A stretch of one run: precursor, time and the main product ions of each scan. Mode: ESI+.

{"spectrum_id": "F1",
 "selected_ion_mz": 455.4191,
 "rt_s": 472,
 "mz": [108.086,116.079,125.099,142.114,175.135,214.147,225.017,227.164,233.183,239.229],
 "intensity": [100,79,100,83,93,86,79,83,83,83]}

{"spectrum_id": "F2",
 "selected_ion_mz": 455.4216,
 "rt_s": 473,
 "mz": [109.064,115.109,125.094,175.133,199.131,233.172,239.164,239.237,374.654,401.192],
 "intensity": [44,55,56,39,100,42,48,68,42,47]}

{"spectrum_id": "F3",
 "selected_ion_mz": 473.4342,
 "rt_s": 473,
 "mz": [199.128,217.143,239.235,240.241,313.273,314.271,331.288,455.373,456.376,457.377],
 "intensity": [4,20,14,6,36,6,7,100,32,7]}

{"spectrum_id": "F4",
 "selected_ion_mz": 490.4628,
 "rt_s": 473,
 "mz": [199.122,217.141,239.235,313.272,314.278,331.280,455.373,456.374,457.374,458.379],
 "intensity": [7,26,10,26,10,21,100,47,17,9]}

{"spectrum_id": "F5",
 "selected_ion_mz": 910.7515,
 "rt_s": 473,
 "mz": [125.103,366.152,409.273,505.222,541.244,644.401,707.604,905.701,906.692,907.700],
 "intensity": [53,55,47,49,49,60,51,55,60,100]}

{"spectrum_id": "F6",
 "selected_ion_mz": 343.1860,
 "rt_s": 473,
 "mz": [105.033,129.086,157.100,163.075,164.078,223.130,265.251,272.177,273.188,322.700],
 "intensity": [49,9,7,100,14,6,7,7,7,9]}

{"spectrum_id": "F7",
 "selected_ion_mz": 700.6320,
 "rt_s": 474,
 "mz": [105.034,177.110,221.130,284.190,337.106,344.157,365.783,683.529,684.537,686.521],
 "intensity": [38,26,29,29,32,26,26,100,68,28]}

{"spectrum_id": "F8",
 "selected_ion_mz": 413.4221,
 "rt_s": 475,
 "mz": [105.070,106.074,133.101,159.114,231.176,255.209,395.368,396.370,397.374,411.363],
 "intensity": [31,28,20,40,21,30,100,45,23,57]}

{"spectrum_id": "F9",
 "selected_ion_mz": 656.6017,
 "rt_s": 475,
 "mz": [117.088,133.086,221.137,313.309,357.340,415.253,623.487,639.500,640.499,653.443],
 "intensity": [19,28,37,23,28,25,17,100,37,19]}

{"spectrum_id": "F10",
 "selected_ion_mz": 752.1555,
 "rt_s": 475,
 "mz": [115.106,117.090,173.155,231.196,337.107,693.244,746.028,747.048,750.508,750.610],
 "intensity": [35,67,100,33,35,27,37,27,36,75]}

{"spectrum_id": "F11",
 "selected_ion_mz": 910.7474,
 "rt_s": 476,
 "mz": [111.116,258.977,321.163,430.327,482.255,673.887,806.494,906.687,907.516,907.634],
 "intensity": [62,68,59,62,62,76,68,68,68,100]}

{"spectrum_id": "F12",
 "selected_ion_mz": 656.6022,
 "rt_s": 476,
 "mz": [117.089,133.087,177.112,265.164,313.313,338.105,357.331,415.254,639.506,640.510],
 "intensity": [13,21,25,17,19,13,21,14,100,23]}

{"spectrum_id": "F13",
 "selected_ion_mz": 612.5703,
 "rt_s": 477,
 "mz": [133.086,177.112,221.139,265.163,309.192,313.310,371.229,595.476,596.479,597.485],
 "intensity": [16,13,15,11,10,19,28,100,33,14]}

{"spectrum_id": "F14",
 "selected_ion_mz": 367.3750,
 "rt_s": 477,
 "mz": [105.069,107.087,131.086,145.100,157.106,161.130,173.131,219.212,247.243,365.137],
 "intensity": [4,4,7,5,4,6,4,4,4,100]}

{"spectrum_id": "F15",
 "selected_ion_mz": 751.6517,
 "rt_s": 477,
 "mz": [115.113,117.089,173.154,231.194,234.175,291.223,365.130,543.397,679.471,745.535],
 "intensity": [63,66,63,53,51,49,100,56,53,50]}

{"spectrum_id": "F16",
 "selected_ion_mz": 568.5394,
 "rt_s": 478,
 "mz": [133.085,221.135,261.107,283.186,313.308,327.203,365.132,551.452,552.453,553.461],
 "intensity": [35,15,18,17,24,36,17,100,51,21]}

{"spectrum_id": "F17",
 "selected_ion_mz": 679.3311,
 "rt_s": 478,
 "mz": [126.101,199.134,337.105,337.163,338.107,364.977,365.134,365.220,366.140,407.718],
 "intensity": [2,2,44,2,14,2,100,2,11,2]}

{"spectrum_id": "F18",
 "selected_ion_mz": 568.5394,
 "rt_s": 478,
 "mz": [177.112,221.142,313.311,314.313,327.201,328.203,357.336,551.452,552.457,553.453],
 "intensity": [7,7,8,7,21,7,8,100,38,11]}

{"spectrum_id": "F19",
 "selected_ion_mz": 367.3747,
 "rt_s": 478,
 "mz": [105.069,107.084,109.102,117.072,145.099,159.115,185.133,243.100,247.240,365.136],
 "intensity": [3,5,3,3,3,5,3,3,3,100]}

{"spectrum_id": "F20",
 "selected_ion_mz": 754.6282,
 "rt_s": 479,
 "mz": [115.112,117.089,173.152,231.198,744.064,751.503,751.574,752.077,752.575,753.081],
 "intensity": [17,8,15,10,11,9,100,86,50,26]}

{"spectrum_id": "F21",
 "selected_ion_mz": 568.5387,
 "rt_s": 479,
 "mz": [133.085,177.113,221.139,313.312,327.200,357.333,551.453,552.457,553.421,553.456],
 "intensity": [20,10,5,7,14,6,100,23,5,8]}

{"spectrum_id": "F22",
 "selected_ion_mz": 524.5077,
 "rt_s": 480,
 "mz": [133.085,177.113,221.139,283.175,313.310,357.339,419.374,507.424,508.428,509.415],
 "intensity": [13,14,10,24,11,9,9,100,42,7]}

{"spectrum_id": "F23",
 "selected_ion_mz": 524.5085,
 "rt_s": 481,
 "mz": [133.085,177.111,221.137,269.285,283.174,313.312,357.336,507.425,508.431,509.430],
 "intensity": [17,20,4,5,22,10,11,100,32,11]}

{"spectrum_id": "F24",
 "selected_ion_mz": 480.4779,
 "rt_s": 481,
 "mz": [133.086,141.116,177.111,239.148,313.315,357.329,419.372,463.399,464.403,465.399],
 "intensity": [13,6,10,18,7,6,6,100,27,9]}

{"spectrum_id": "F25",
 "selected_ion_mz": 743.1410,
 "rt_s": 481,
 "mz": [115.111,117.090,227.125,231.194,233.172,298.742,299.242,369.255,417.296,483.365],
 "intensity": [100,47,27,49,50,37,32,27,33,35]}

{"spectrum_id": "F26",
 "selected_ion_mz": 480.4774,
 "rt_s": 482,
 "mz": [111.116,133.086,177.111,221.139,225.257,239.148,313.310,463.400,464.402,465.401],
 "intensity": [4,24,10,4,5,28,7,100,23,9]}

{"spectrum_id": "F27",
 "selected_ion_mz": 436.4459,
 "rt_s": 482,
 "mz": [133.086,177.111,195.123,239.150,313.314,375.341,419.374,420.378,421.348,421.387],
 "intensity": [13,8,39,4,6,4,100,20,5,6]}

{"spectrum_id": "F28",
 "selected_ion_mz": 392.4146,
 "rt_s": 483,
 "mz": [133.085,145.102,151.096,152.100,159.124,195.115,197.132,313.309,375.346,376.351],
 "intensity": [11,11,80,11,8,10,9,12,100,30]}

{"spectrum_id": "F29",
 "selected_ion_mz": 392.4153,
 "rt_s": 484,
 "mz": [112.131,131.088,133.085,151.098,153.101,157.099,169.105,313.318,375.346,376.352],
 "intensity": [11,10,49,100,11,10,10,15,91,49]}

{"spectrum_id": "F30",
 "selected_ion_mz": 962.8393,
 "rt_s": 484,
 "mz": [173.152,174.159,175.135,289.238,337.106,365.289,439.370,477.147,487.372,945.724],
 "intensity": [71,41,41,100,63,39,41,41,46,76]}

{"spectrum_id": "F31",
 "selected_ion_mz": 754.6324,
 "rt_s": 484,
 "mz": [115.111,117.088,173.155,175.132,233.170,337.100,751.574,752.073,752.579,753.076],
 "intensity": [14,8,22,8,8,10,78,100,43,22]}

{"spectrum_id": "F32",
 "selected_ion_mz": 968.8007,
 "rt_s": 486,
 "mz": [140.986,237.163,337.105,365.129,465.300,963.750,965.169,965.670,965.751,966.762],
 "intensity": [73,76,70,62,70,87,65,100,92,70]}

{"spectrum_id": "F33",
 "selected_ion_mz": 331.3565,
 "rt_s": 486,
 "mz": [105.033,107.067,123.081,129.068,148.879,149.059,150.063,200.032,206.866,238.850],
 "intensity": [14,3,4,3,3,100,15,3,3,3]}

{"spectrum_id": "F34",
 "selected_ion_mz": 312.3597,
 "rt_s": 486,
 "mz": [104.936,105.034,149.059,149.137,192.142,202.138,272.101,279.231,293.032,310.313],
 "intensity": [12,52,100,11,11,11,13,17,13,19]}

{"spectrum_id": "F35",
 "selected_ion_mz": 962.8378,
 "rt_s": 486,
 "mz": [115.112,173.153,174.161,231.195,232.202,289.236,347.280,460.343,945.713,947.713],
 "intensity": [100,95,81,88,53,43,64,48,64,72]}

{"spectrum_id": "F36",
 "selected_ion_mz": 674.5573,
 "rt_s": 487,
 "mz": [227.127,337.102,365.135,383.206,384.211,401.216,469.350,483.365,639.449,640.448],
 "intensity": [41,55,53,100,31,90,52,53,52,25]}

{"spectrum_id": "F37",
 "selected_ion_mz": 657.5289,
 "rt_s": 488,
 "mz": [125.097,213.112,227.128,383.206,384.208,401.217,402.219,483.366,639.443,640.449],
 "intensity": [20,34,49,87,27,100,24,27,90,25]}

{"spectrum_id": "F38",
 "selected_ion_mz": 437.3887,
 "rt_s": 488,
 "mz": [105.068,107.083,121.103,131.083,135.115,175.109,177.104,187.146,207.117,419.372],
 "intensity": [45,83,100,48,91,66,50,69,47,53]}

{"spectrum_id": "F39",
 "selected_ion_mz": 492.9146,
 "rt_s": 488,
 "mz": [115.113,117.092,173.153,175.135,214.155,231.194,481.868,482.375,484.344,484.852],
 "intensity": [32,34,34,30,34,32,100,32,66,71]}

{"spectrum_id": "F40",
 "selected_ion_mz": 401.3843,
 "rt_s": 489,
 "mz": [102.068,109.066,129.075,132.094,157.099,201.119,291.267,365.312,390.264,399.316],
 "intensity": [18,25,15,16,23,16,100,21,17,16]}

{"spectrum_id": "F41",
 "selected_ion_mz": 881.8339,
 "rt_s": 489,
 "mz": [121.095,203.168,233.199,235.169,288.240,321.138,441.374,442.378,443.383,836.254],
 "intensity": [7,7,7,9,11,7,100,42,10,7]}

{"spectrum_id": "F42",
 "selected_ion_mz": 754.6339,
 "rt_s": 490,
 "mz": [115.111,117.092,173.153,231.196,233.172,743.563,751.573,752.074,752.573,753.075],
 "intensity": [5,6,6,4,5,5,75,100,34,13]}

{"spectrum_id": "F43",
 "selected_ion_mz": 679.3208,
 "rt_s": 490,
 "mz": [117.091,144.100,204.147,253.199,337.104,338.109,365.135,366.140,367.136,677.459],
 "intensity": [2,2,2,2,42,16,100,24,4,3]}

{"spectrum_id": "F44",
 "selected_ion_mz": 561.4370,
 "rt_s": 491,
 "mz": [157.119,243.171,291.205,337.106,337.235,349.250,411.358,501.559,541.341,559.391],
 "intensity": [52,52,52,100,50,50,60,48,46,56]}

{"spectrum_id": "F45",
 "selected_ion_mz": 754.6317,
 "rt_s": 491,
 "mz": [115.109,117.090,173.152,231.196,233.172,743.563,751.569,752.075,752.576,753.072],
 "intensity": [9,7,17,8,7,6,84,100,60,25]}

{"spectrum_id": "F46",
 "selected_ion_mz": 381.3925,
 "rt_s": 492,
 "mz": [131.084,133.101,135.117,145.100,146.106,147.115,159.114,161.129,261.257,273.258],
 "intensity": [55,62,46,78,53,66,92,100,46,58]}

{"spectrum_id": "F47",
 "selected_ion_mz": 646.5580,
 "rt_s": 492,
 "mz": [197.051,245.139,337.104,355.211,373.224,455.370,469.344,611.447,612.455,613.458],
 "intensity": [14,18,100,32,24,16,27,30,28,14]}

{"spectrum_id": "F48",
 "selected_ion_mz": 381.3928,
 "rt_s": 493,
 "mz": [111.116,131.082,133.100,145.102,147.119,157.101,159.120,173.130,213.169,215.178],
 "intensity": [48,67,61,61,59,100,68,94,68,70]}

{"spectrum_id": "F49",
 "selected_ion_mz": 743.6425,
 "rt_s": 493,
 "mz": [115.111,117.090,133.085,173.153,209.114,227.129,231.191,298.738,327.758,484.376],
 "intensity": [57,45,32,100,38,35,52,51,29,37]}

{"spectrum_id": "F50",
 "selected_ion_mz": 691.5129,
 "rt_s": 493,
 "mz": [111.083,123.938,209.077,381.115,415.230,435.198,653.465,654.448,671.521,689.434],
 "intensity": [39,41,100,45,69,59,63,39,44,41]}

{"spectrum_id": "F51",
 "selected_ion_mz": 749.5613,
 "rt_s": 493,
 "mz": [173.154,214.155,231.194,233.173,243.174,269.721,298.737,385.795,743.555,744.060],
 "intensity": [100,29,43,32,36,52,33,33,36,35]}

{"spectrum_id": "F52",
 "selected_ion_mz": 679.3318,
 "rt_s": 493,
 "mz": [337.104,337.163,338.109,365.135,366.138,367.139,368.140,677.331,677.452],
 "intensity": [42,2,8,100,22,4,2,3,4]}

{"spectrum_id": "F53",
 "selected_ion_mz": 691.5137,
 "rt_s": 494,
 "mz": [125.096,209.077,227.127,228.129,397.220,398.223,415.232,483.366,484.372,653.471],
 "intensity": [39,39,55,37,58,41,100,59,42,43]}

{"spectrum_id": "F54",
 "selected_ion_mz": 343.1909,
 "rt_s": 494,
 "mz": [105.033,106.035,155.105,163.075,164.078,200.972,279.267,341.225,341.260],
 "intensity": [46,7,5,100,13,4,4,4,9]}

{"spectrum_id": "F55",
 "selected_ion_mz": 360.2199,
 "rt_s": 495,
 "mz": [105.032,163.074,164.078],
 "intensity": [27,100,11]}

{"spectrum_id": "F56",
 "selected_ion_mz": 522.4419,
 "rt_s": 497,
 "mz": [115.111,173.154,231.194,243.172,269.721,510.885,511.390,513.371,513.871,519.407],
 "intensity": [61,100,30,30,34,67,46,81,53,55]}

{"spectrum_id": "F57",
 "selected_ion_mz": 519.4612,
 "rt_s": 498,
 "mz": [115.111,173.153,214.152,449.322,510.891,511.391,511.894,513.368,513.875,514.373],
 "intensity": [18,33,19,19,100,49,30,35,29,16]}

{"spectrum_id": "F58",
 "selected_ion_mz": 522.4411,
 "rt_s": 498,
 "mz": [173.152,214.153,272.200,510.892,511.388,511.891,513.366,513.869,519.402,519.907],
 "intensity": [61,26,30,100,94,29,83,53,59,63]}

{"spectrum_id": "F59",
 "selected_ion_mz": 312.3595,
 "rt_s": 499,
 "mz": [105.031,118.973,123.081,142.990,149.060,152.079,155.001,243.956,265.141,281.198],
 "intensity": [19,16,12,15,100,12,12,13,13,14]}

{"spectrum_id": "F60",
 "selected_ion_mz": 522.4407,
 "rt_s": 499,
 "mz": [173.153,272.196,510.892,511.395,511.894,513.370,513.874,519.404,519.907,520.405],
 "intensity": [53,44,71,88,29,100,46,51,38,32]}

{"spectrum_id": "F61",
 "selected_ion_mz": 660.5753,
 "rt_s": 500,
 "mz": [227.128,313.272,369.226,387.238,388.241,483.366,523.402,625.466,626.469,643.476],
 "intensity": [36,31,62,100,30,81,31,90,43,26]}

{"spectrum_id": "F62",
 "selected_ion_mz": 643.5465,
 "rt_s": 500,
 "mz": [125.097,227.125,313.273,369.226,387.238,388.237,455.371,483.368,625.466,626.470],
 "intensity": [21,31,28,56,77,23,48,56,100,24]}

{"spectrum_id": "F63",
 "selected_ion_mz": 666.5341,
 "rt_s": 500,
 "mz": [171.102,177.130,301.716,325.209,353.068,486.381,599.431,621.405,627.482,663.476],
 "intensity": [100,59,67,56,56,52,72,61,54,85]}

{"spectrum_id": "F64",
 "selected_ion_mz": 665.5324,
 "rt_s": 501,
 "mz": [108.092,174.147,202.183,264.274,270.722,299.235,309.287,365.141,599.427,663.477],
 "intensity": [31,34,35,41,31,31,45,38,50,100]}

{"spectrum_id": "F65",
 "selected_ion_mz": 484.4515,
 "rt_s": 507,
 "mz": [99.046,113.060,133.101,147.116,152.118,175.113,193.122,211.132,212.136,323.304],
 "intensity": [11,12,15,10,8,20,32,100,25,8]}

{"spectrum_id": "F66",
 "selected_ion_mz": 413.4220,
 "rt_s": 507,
 "mz": [105.069,129.069,147.118,159.115,273.224,329.316,395.365,396.368,411.311,411.362],
 "intensity": [27,25,19,45,20,20,100,45,20,47]}

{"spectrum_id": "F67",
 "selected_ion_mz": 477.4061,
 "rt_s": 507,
 "mz": [159.114,167.140,179.008,215.183,274.214,312.693,351.252,388.275,443.383,475.426],
 "intensity": [85,85,96,81,81,81,85,89,93,100]}

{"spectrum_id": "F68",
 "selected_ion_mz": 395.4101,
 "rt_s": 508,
 "mz": [105.068,117.069,133.100,145.100,147.116,159.116,173.132,255.209,275.273,287.271],
 "intensity": [40,32,83,100,50,94,38,45,36,32]}

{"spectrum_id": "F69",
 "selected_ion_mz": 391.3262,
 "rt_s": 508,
 "mz": [105.073,121.026,145.102,147.115,149.022,150.025,157.096,159.116,167.033,247.236],
 "intensity": [12,17,17,11,100,23,11,12,42,14]}

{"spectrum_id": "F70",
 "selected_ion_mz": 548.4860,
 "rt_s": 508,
 "mz": [115.111,117.089,173.153,289.231,539.914,540.417,540.921,541.410,542.391,542.893],
 "intensity": [14,27,23,15,100,45,20,17,43,28]}

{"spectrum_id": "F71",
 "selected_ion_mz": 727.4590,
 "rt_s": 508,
 "mz": [109.101,175.133,177.123,207.135,309.058,337.105,338.107,413.300,452.396,725.002],
 "intensity": [6,7,7,7,8,100,31,6,6,7]}

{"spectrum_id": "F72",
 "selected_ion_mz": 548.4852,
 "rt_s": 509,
 "mz": [115.112,117.090,173.154,295.221,327.759,533.460,539.911,540.414,540.919,542.389],
 "intensity": [24,21,35,13,13,14,100,52,42,29]}

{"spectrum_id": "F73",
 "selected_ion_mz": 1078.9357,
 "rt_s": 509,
 "mz": [115.111,173.155,270.212,290.234,337.104,337.137,463.334,612.475,889.635,1076.804],
 "intensity": [55,100,57,57,74,62,57,52,52,86]}

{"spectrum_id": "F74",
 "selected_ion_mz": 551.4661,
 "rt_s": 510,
 "mz": [173.154,295.226,539.909,540.413,540.916,542.389,542.893,548.427,548.928,549.433],
 "intensity": [33,31,100,81,32,60,85,73,84,30]}

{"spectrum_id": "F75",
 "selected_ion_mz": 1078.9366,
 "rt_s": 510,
 "mz": [106.076,117.091,173.154,291.216,406.317,503.886,714.559,878.415,1019.604,1078.949],
 "intensity": [55,82,100,49,45,43,49,43,43,59]}

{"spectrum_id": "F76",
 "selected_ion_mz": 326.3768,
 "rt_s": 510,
 "mz": [107.966,153.130,161.056,228.165,258.169,279.902,296.805,309.166],
 "intensity": [73,93,67,63,100,67,70,70]}

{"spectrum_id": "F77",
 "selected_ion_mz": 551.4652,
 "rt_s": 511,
 "mz": [115.112,173.153,231.196,539.913,540.417,542.390,542.890,548.426,548.927,549.429],
 "intensity": [37,54,34,83,100,73,31,96,84,44]}

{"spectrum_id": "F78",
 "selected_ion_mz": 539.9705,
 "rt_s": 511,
 "mz": [115.113,117.091,173.153,214.151,231.192,243.173,269.716,298.736,405.322,505.391],
 "intensity": [33,19,100,26,20,34,24,30,17,15]}

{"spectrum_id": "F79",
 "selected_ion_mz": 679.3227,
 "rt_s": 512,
 "mz": [337.104,338.109,339.114,365.135,366.140,367.136,677.462,677.562],
 "intensity": [47,13,3,100,20,3,5,2]}

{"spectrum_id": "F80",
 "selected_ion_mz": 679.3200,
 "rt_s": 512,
 "mz": [285.875,299.242,327.755,337.104,338.106,365.135,366.138,367.137,677.411,677.598],
 "intensity": [2,3,2,50,15,100,16,5,2,3]}

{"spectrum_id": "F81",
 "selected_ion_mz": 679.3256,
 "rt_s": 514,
 "mz": [233.181,283.262,337.104,338.109,365.135,366.138,367.138,675.475,676.616,677.471],
 "intensity": [3,3,53,14,100,23,6,2,2,3]}

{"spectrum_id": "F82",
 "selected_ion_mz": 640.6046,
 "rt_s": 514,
 "mz": [133.087,183.102,214.152,349.292,371.231,423.359,590.384,623.504,624.514,637.473],
 "intensity": [52,37,38,29,46,50,30,100,76,30]}

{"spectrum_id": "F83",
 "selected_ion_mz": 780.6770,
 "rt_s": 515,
 "mz": [116.991,173.152,323.147,337.099,357.138,365.139,772.587,777.581,778.520,778.599],
 "intensity": [51,98,53,70,51,100,51,53,60,57]}

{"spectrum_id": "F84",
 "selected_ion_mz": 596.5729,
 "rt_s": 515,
 "mz": [133.084,177.110,283.269,327.200,341.341,385.366,579.481,580.483,594.421,594.589],
 "intensity": [21,28,16,21,25,22,100,30,15,21]}

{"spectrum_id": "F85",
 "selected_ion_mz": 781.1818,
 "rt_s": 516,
 "mz": [115.112,233.172,337.104,347.278,365.132,435.324,677.841,775.201,778.937,779.562],
 "intensity": [57,62,81,68,70,64,51,51,55,100]}

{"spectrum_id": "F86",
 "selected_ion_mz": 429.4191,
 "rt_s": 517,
 "mz": [105.069,109.106,119.083,135.117,147.118,159.119,253.195,370.318,411.364,427.362],
 "intensity": [63,43,44,55,33,36,32,32,100,64]}

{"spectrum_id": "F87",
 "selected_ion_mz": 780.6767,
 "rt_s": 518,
 "mz": [117.091,173.150,175.135,233.179,289.250,337.105,365.138,777.520,778.573,778.612],
 "intensity": [47,53,47,71,47,71,100,50,63,51]}

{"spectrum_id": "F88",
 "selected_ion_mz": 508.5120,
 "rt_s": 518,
 "mz": [97.099,134.099,167.110,187.129,191.102,209.124,227.129,239.149,491.428,492.437],
 "intensity": [11,11,10,11,15,10,19,11,100,22]}

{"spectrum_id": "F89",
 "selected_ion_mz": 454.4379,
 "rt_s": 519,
 "mz": [141.113,196.136,407.335,413.272,436.377,437.382,438.388,439.411,452.344,452.477],
 "intensity": [14,10,6,7,100,29,7,7,7,6]}

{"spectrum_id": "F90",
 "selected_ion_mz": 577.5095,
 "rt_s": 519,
 "mz": [173.153,231.201,261.108,337.105,365.137,568.932,569.432,569.939,571.410,571.936],
 "intensity": [50,31,51,38,32,100,56,35,35,34]}

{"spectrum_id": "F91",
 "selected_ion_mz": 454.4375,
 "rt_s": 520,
 "mz": [95.083,111.045,141.113,179.105,415.355,436.379,437.379,438.387,452.354,452.480],
 "intensity": [8,16,12,11,8,100,21,10,10,11]}

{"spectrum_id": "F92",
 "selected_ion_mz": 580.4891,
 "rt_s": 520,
 "mz": [173.152,568.932,569.436,569.936,571.410,571.909,572.413,577.448,577.946,578.449],
 "intensity": [24,36,55,18,32,18,17,100,84,36]}

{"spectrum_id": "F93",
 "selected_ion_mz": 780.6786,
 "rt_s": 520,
 "mz": [115.112,117.091,159.135,173.156,175.131,233.173,365.135,772.584,778.658,778.688],
 "intensity": [100,68,47,47,43,41,52,54,54,41]}

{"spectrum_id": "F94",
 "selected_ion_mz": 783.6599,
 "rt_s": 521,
 "mz": [115.111,117.093,173.153,291.194,328.325,750.593,780.593,781.096,781.598,782.091],
 "intensity": [12,10,9,9,9,9,79,100,47,26]}

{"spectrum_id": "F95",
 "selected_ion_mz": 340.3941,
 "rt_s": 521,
 "mz": [91.054,105.033,163.076,164.078,183.123,224.883,298.695,310.030,337.101,338.109],
 "intensity": [5,31,100,5,5,6,5,6,8,92]}

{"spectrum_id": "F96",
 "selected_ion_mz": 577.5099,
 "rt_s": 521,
 "mz": [115.111,117.091,173.154,231.197,269.719,298.741,568.935,569.435,569.937,571.411],
 "intensity": [14,15,34,17,16,27,100,69,23,35]}

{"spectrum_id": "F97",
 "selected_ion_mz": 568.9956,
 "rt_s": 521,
 "mz": [115.110,117.091,173.154,231.193,233.177,243.178,250.200,269.721,298.737,327.760],
 "intensity": [64,33,100,35,27,29,22,37,33,30]}

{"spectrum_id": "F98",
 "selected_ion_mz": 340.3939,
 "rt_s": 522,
 "mz": [105.032,141.111,163.075,203.180,237.139,317.025,337.103,338.108],
 "intensity": [46,6,54,6,7,6,5,100]}

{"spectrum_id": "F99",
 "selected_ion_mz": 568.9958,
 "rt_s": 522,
 "mz": [115.111,173.154,175.131,214.152,231.197,233.173,241.198,269.723,272.200,298.739],
 "intensity": [64,100,24,25,29,36,28,26,24,33]}

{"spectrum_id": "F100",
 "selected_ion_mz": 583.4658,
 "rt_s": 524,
 "mz": [173.154,571.409,571.916,572.413,572.919,579.927,580.426,580.929,581.429,581.927],
 "intensity": [14,18,20,19,12,91,100,86,40,12]}

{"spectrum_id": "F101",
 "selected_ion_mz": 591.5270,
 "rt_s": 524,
 "mz": [283.259,335.221,336.219,337.098,366.143,583.458,588.468,588.886,589.394,589.447],
 "intensity": [93,61,45,47,48,49,48,36,100,51]}

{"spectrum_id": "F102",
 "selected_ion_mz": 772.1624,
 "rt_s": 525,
 "mz": [115.111,117.090,159.138,173.154,175.137,291.212,337.109,347.282,356.780,365.139],
 "intensity": [100,43,36,76,31,43,36,33,32,39]}

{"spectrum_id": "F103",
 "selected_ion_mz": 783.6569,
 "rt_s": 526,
 "mz": [115.110,117.091,173.153,231.196,365.135,774.568,780.593,781.098,781.597,782.098],
 "intensity": [5,4,10,5,5,4,81,100,39,25]}

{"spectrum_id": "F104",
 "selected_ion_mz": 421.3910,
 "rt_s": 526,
 "mz": [107.086,133.063,159.118,177.162,191.178,217.158,218.159,243.175,265.206,337.106],
 "intensity": [15,16,15,16,18,100,33,23,15,21]}

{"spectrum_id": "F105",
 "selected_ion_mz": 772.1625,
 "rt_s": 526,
 "mz": [115.112,117.090,173.153,231.197,233.176,337.103,338.105,429.291,769.537,769.584],
 "intensity": [33,31,52,41,31,100,35,25,26,22]}

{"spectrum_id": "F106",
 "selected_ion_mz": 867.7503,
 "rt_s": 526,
 "mz": [115.113,173.154,174.143,175.132,233.175,283.263,365.126,697.513,864.698,865.688],
 "intensity": [57,100,28,36,39,48,31,30,38,33]}

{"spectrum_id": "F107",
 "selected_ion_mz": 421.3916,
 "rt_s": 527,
 "mz": [149.024,159.115,173.133,184.120,199.146,207.170,217.158,218.160,243.175,337.097],
 "intensity": [18,16,13,14,12,11,100,41,15,30]}

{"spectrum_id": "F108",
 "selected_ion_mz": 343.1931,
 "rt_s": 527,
 "mz": [105.033,106.037,107.966,118.980,133.104,141.092,163.075,164.079,191.143,341.091],
 "intensity": [39,7,11,6,6,6,100,21,7,6]}

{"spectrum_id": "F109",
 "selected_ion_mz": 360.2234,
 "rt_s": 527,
 "mz": [86.057,91.054,105.033,106.036,163.036,163.075,164.077,297.175],
 "intensity": [2,2,32,6,2,100,11,2]}

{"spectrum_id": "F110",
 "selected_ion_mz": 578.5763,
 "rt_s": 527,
 "mz": [141.111,173.155,214.153,337.101,338.110,560.494,568.932,569.443,571.417,576.441],
 "intensity": [59,61,60,88,79,76,100,82,56,66]}

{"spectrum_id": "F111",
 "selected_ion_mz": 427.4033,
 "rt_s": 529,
 "mz": [107.084,155.087,158.070,269.185,270.194,391.336,407.330,409.345,410.349,411.352],
 "intensity": [7,6,4,14,4,5,11,100,35,9]}

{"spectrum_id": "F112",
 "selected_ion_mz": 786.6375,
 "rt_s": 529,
 "mz": [173.153,337.102,365.135,471.306,783.072,783.386,783.571,784.073,784.575,785.075],
 "intensity": [8,8,9,8,68,4,100,61,30,10]}

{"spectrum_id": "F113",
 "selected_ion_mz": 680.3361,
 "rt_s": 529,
 "mz": [337.104,338.108,365.135,366.139,367.137,439.201,440.201,663.453,664.455,677.602],
 "intensity": [45,10,100,19,5,4,3,7,3,3]}

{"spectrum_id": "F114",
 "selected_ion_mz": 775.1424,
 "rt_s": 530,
 "mz": [115.113,117.090,173.154,231.194,233.174,338.111,772.077,772.580,773.089,773.590],
 "intensity": [30,24,57,37,34,16,84,100,42,24]}

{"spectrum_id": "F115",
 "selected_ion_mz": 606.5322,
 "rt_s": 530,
 "mz": [231.194,233.177,261.105,267.154,337.103,365.135,366.139,597.954,598.456,598.945],
 "intensity": [42,29,40,28,51,100,43,71,86,39]}

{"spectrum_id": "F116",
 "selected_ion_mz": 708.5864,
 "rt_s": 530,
 "mz": [327.080,365.137,366.139,367.143,383.139,439.199,495.267,607.379,663.451,664.461],
 "intensity": [6,100,19,3,7,5,6,4,13,8]}

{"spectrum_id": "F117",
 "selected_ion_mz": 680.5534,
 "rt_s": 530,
 "mz": [327.079,337.104,338.106,365.135,366.139,367.143,383.139,439.203,663.452,664.457],
 "intensity": [7,49,7,100,20,6,6,6,17,9]}

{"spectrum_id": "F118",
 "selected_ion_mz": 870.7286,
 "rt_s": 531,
 "mz": [115.110,173.154,231.194,365.139,387.269,786.047,867.654,868.158,868.662,869.164],
 "intensity": [16,13,10,11,10,11,75,100,63,21]}

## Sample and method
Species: Homo sapiens
Instrument: maXis
Material: skin swab
Dataset: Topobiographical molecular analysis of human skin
